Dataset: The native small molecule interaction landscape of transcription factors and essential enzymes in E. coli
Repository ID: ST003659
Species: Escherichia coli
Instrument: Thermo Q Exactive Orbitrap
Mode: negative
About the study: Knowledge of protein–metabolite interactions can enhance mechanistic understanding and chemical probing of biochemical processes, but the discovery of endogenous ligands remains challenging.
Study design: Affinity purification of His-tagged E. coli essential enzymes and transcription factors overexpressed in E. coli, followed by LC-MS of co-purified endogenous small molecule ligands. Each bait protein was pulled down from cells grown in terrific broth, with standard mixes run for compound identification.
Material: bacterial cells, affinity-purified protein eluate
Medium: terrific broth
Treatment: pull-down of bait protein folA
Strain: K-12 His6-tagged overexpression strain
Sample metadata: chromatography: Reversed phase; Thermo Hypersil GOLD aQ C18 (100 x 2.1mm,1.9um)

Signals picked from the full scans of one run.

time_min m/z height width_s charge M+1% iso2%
7.08 201.040 3.6e4 52 - - -
7.08 214.071 3.1e4 10 - - -
7.08 307.140 3.0e4 23 - - -
7.10 205.126 5.7e4 28 - - -
7.10 239.201 4.3e4 5 - - -
7.10 234.157 4.0e4 17 - - -
7.10 247.082 3.8e4 79 - - -
7.10 230.945 3.7e4 41 - - -
7.10 145.013 3.5e4 143 - - -
7.10 284.974 3.3e4 25 - - -
7.10 401.218 2.9e4 9 - - -
7.12 216.830 8.5e4 87 - - -
7.12 369.300 7.6e4 14 - - -
7.12 371.316 7.0e4 5 - - -
7.12 267.124 4.7e4 43 - - -
7.12 256.819 4.5e4 66 - - -
7.12 199.006 4.2e4 32 - - -
7.12 116.961 3.6e4 67 - - -
7.12 242.066 3.3e4 22 - - -
7.12 369.191 3.2e4 10 - - -
7.12 257.066 3.1e4 58 - - -
7.12 389.181 2.8e4 7 - - -
7.14 151.057 6.8e4 29 - - -
7.14 343.230 5.7e4 60 - - -
7.14 172.060 4.4e4 96 - - -
7.14 175.024 3.8e4 180 - - -
7.14 187.115 3.6e4 31 - - -
7.14 271.155 2.9e4 6 - - -
7.16 544.966 6.4e4 5 - - -
7.16 413.327 4.0e4 6 - - -
7.16 110.023 3.4e4 145 - - -
7.16 405.213 3.3e4 10 - - -
7.16 235.133 3.2e4 316 - - -
7.16 255.160 2.8e4 15 - - -
7.16 231.050 2.6e4 18 - - -
7.18 309.153 4.4e4 5 - - -
7.18 361.187 3.9e4 6 - - -
7.18 257.212 3.8e4 9 - - -
7.18 136.039 3.5e4 353 - - -
7.20 253.071 4.7e4 11 - - -
7.20 303.108 4.2e4 57 - - -
7.20 357.174 4.1e4 7 - - -
7.20 179.034 2.8e4 243 - - -
7.22 365.233 9.4e4 5 - - -
7.22 175.115 7.5e4 27 - - -
7.22 119.024 3.3e4 12 - - -
7.22 311.974 3.2e4 15 - - -
7.24 277.180 3.7e4 13 - - -
7.24 112.998 3.4e4 7 - - -
7.24 227.986 2.7e4 8 - - -
7.26 657.210 1.1e5 5 - - -
7.26 500.198 9.2e4 5 - - -
7.26 245.030 8.6e4 30 - - -
7.26 409.331 6.8e4 6 - - -
7.26 405.065 6.7e4 10 - - -
7.26 173.099 5.8e4 5 - - -
7.26 431.228 5.8e4 5 - - -
7.26 225.149 5.2e4 23 - - -
7.26 303.018 4.7e4 34 - - -
7.26 170.035 3.6e4 23 - - -
7.28 445.258 1.1e5 6 - - -
7.28 363.078 1.1e5 5 - - -
7.28 305.140 1.1e5 7 - - -
7.28 125.927 7.6e4 10 - - -
7.28 349.130 7.6e4 10 - - -
7.28 397.077 7.3e4 6 - - -
7.28 219.142 6.3e4 23 - - -
7.28 701.414 5.3e4 5 - - -
7.28 563.298 4.8e4 6 - - -
7.28 300.152 4.6e4 5 - - -
7.28 226.006 4.3e4 41 - - -
7.28 317.070 4.2e4 26 - - -
7.28 193.086 4.0e4 60 - - -
7.28 166.993 3.9e4 49 - - -
7.28 261.098 3.7e4 71 - - -
7.30 673.418 1.1e5 15 - - -
7.30 260.818 6.3e4 84 - - -
7.30 259.819 5.9e4 74 - - -
7.30 362.744 5.7e4 45 - - -
7.30 311.150 5.0e4 38 - - -
7.30 385.186 4.5e4 41 - - -
7.30 360.742 4.0e4 10 - - -
7.30 181.841 3.8e4 8 - - -
7.30 149.951 3.5e4 103 - - -
7.32 119.049 1.3e5 5 - - -
7.32 175.075 9.0e4 4 - - -
7.32 412.176 7.5e4 5 - - -
7.32 316.779 6.8e4 44 - - -
7.32 275.169 6.4e4 6 - - -
7.32 651.350 5.7e4 6 - - -
7.32 607.325 5.6e4 5 - - -
7.32 218.852 5.3e4 91 - - -
7.32 197.117 4.3e4 66 - - -
7.32 125.096 3.7e4 248 - - -
7.34 323.169 9.9e4 11 - - -
7.34 695.377 4.6e4 5 - - -
7.34 177.091 4.0e4 63 - - -
7.34 158.081 3.8e4 356 - - -
7.34 258.818 3.5e4 11 - - -
7.36 172.105 4.2e4 16 - - -
